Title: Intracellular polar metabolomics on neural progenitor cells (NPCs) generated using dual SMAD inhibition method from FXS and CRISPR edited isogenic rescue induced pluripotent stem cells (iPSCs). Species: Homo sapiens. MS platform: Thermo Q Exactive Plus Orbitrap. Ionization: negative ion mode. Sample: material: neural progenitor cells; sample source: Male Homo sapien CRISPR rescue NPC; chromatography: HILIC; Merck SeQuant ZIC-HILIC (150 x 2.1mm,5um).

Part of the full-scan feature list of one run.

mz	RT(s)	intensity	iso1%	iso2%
129.018	492	1.7e6	-	-
175.024	493	2.8e8	7	1
145.061	493	8.6e7	6	1
115.002	493	1.5e7	5	1
127.050	493	9.1e6	-	-
662.103	493	3.5e6	-	-
359.043	493	2.6e6	13	3
174.016	493	2.3e6	-	-
108.011	493	1.5e6	-	-
82.028	493	1.4e6	-	-
124.006	493	1.1e6	-	-
83.024	493	1.1e6	-	-
540.054	493	4.5e6	17	4
87.007	494	8.2e6	4	-
351.057	494	2.8e6	15	5
109.039	494	2.0e6	-	-
253.002	494	1.3e6	6	-
121.039	496	2.1e6	12	-
175.031	496	1.6e6	-	-
189.003	496	1.3e6	-	-
107.035	497	5.0e6	5	-
89.023	497	4.1e6	-	-
125.023	497	2.5e6	-	-
132.056	497	2.0e6	-	-
145.051	497	1.9e6	-	-
157.051	497	1.1e6	-	-
118.040	497	1.1e6	-	-
131.045	499	3.0e6	7	26
175.032	499	1.7e6	-	-
106.040	502	7.8e6	-	-
109.039	502	1.6e6	-	-
341.109	503	3.0e6	14	3
161.045	504	1.9e7	7	1
99.044	504	1.3e6	-	-
188.056	506	2.4e7	8	1
101.023	506	1.7e6	-	-
172.957	506	1.1e6	-	-
144.066	506	1.1e6	-	-
106.040	509	4.5e6	-	-
89.023	509	3.4e6	-	-
204.051	509	1.6e6	6	-
261.073	509	1.7e6	14	-
125.023	510	2.4e6	-	-
130.050	510	1.1e6	-	-
135.029	510	1.1e6	-	-
96.976	510	1.1e6	-	-
306.077	510	1.3e8	11	4
613.161	510	1.0e6	-	-
74.023	511	5.4e6	-	-
272.089	511	2.4e6	11	2
114.018	513	1.4e6	-	-
243.044	514	1.0e6	10	4
152.001	516	2.3e6	-	-
94.979	517	2.9e7	-	-
104.034	517	7.1e6	3	-
89.023	517	3.5e6	-	-
156.029	517	3.2e6	-	-
112.039	517	2.0e6	-	-
174.031	517	1.5e6	-	-
131.034	519	2.2e6	-	-
117.018	519	1.3e6	-	-
146.045	520	1.1e8	6	1
128.034	520	3.2e7	5	1
102.055	520	1.3e7	5	-
88.039	520	9.1e6	4	-
114.018	520	6.5e6	6	-
214.048	520	2.9e6	5	-
125.023	520	2.5e6	-	-
95.979	520	1.6e6	-	-
174.040	521	3.3e8	7	1
130.050	521	2.3e7	7	-
115.002	521	3.2e6	6	-
156.029	523	4.1e6	6	-
101.023	523	1.5e6	-	-
122.984	523	1.4e6	-	-
175.037	523	1.3e6	-	-
112.039	524	2.6e6	9	-
134.046	526	1.4e7	-	-
244.059	526	6.1e6	-	-
96.968	527	1.8e7	-	-
182.058	527	1.2e7	6	-
78.958	527	1.2e7	-	-
106.040	527	6.0e6	6	-
76.969	527	4.5e6	-	-
107.035	527	3.6e6	-	-
168.042	527	1.6e6	-	-
145.051	527	1.5e6	-	-
95.960	527	1.3e6	-	-
280.036	527	1.1e6	8	-
83.024	527	1.1e6	-	-
152.011	527	1.0e6	-	-
88.039	528	7.2e6	-	-
132.029	533	3.1e7	4	-
78.958	533	8.5e6	-	-
115.002	533	2.2e6	-	-
147.029	534	2.0e6	-	-
94.979	536	1.5e7	-	-
194.012	536	2.9e6	6	6
125.023	536	2.4e6	-	-
113.023	536	1.3e6	-	-
